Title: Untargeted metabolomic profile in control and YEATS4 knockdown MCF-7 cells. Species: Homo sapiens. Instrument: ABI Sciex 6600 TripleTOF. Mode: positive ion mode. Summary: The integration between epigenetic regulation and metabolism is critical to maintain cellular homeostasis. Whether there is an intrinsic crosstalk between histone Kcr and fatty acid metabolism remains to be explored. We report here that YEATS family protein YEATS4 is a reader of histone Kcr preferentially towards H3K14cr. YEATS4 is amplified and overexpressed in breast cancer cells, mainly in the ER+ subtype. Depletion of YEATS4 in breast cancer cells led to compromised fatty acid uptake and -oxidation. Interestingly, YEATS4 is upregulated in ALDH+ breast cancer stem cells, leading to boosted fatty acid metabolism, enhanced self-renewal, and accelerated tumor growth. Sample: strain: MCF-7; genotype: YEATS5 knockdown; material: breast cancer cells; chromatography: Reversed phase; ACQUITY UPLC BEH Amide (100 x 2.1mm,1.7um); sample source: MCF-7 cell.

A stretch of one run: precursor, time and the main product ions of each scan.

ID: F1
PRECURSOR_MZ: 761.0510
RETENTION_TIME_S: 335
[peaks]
186.9986; I=4 / 269.0098; I=58 / 351.0133; I=10 / 433.0224; I=100 / 515.0275; I=64

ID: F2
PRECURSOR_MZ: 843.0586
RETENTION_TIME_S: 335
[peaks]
269.0074; I=12 / 351.0133; I=5 / 433.0224; I=41 / 515.0306; I=100 / 597.0340; I=12 /
679.0475; I=6

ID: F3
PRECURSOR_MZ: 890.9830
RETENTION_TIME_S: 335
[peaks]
187.0005; I=6 / 269.0074; I=27 / 433.0194; I=19 / 480.9392; I=11 / 515.0306; I=51 /
562.9617; I=29 / 597.0237; I=6 / 644.9628; I=84 / 685.9646; I=5 / 726.9675; I=100 /
767.9684; I=22 / 768.4514; I=5 / 808.9783; I=45 / 890.9738; I=5

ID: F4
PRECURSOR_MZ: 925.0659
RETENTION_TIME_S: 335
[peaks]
269.0052; I=9 / 351.0160; I=3 / 433.0282; I=39 / 515.0306; I=100 / 597.0340; I=93 /
644.9592; I=3 / 679.0475; I=37 / 726.9600; I=4 / 761.0322; I=16 / 843.0505; I=6

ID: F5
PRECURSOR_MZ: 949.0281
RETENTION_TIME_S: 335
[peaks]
269.0052; I=9 / 292.9698; I=3 / 433.0194; I=4 / 456.9804; I=7 / 515.0306; I=7 /
538.9907; I=20 / 597.0375; I=3 / 620.9948; I=53 / 703.0082; I=79 / 785.0151; I=100 /
867.0286; I=39 / 949.0203; I=4

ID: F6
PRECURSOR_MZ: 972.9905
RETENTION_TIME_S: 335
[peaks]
269.0028; I=9 / 562.9617; I=5 / 621.0017; I=8 / 644.9592; I=21 / 703.0082; I=11 /
726.9713; I=49 / 767.9762; I=6 / 785.0073; I=13 / 808.9783; I=100 / 849.9689; I=16 /
867.0037; I=6 / 890.9821; I=69 / 931.9918; I=6 / 972.9814; I=9

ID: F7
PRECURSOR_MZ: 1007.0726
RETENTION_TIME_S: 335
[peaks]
269.0052; I=8 / 433.0224; I=14 / 515.0306; I=88 / 597.0272; I=31 / 644.9449; I=3 /
679.0438; I=100 / 726.9637; I=5 / 761.0516; I=40 / 808.9703; I=8 / 843.0546; I=68 /
890.9821; I=6 / 925.0500; I=9 / 1007.0735; I=6

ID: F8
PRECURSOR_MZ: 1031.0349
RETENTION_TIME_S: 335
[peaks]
269.0052; I=9 / 433.0165; I=6 / 456.9865; I=4 / 515.0211; I=10 / 538.9841; I=8 /
597.0477; I=4 / 620.9982; I=13 / 679.0475; I=11 / 703.0045; I=35 / 785.0151; I=61 /
843.0627; I=6 / 867.0286; I=100 / 949.0245; I=58 / 1031.0391; I=12

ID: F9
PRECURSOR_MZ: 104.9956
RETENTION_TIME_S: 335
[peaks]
42.0387; I=43 / 45.0353; I=43 / 46.9866; I=43 / 48.0357; I=43 / 55.0208; I=43 /
58.0715; I=43 / 64.0189; I=100 / 74.0206; I=43 / 78.9273; I=43 / 80.0651; I=43 /
81.0122; I=43 / 83.9825; I=43 / 85.0808; I=43 / 85.9294; I=43

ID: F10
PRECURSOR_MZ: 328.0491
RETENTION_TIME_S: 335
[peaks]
62.9830; I=15 / 120.0057; I=49 / 164.0371; I=100

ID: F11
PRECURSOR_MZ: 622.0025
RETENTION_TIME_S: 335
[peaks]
104.9931; I=7 / 128.9575; I=63 / 187.0024; I=12 / 269.0098; I=12 / 292.9746; I=100 /
293.9713; I=53 / 316.9302; I=13 / 374.9798; I=13 / 375.9847; I=11 / 413.9846; I=8 /
457.9874; I=11 / 480.9453; I=6 / 562.9451; I=8 / 586.9197; I=9

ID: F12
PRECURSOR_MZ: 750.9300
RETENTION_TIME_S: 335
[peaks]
128.9575; I=30 / 187.0005; I=3 / 269.0121; I=8 / 292.9722; I=3 / 340.9079; I=3 /
422.9050; I=27 / 504.9067; I=100 / 545.9003; I=3 / 586.9230; I=86 / 627.9202; I=7 /
668.9338; I=44 / 716.8630; I=3
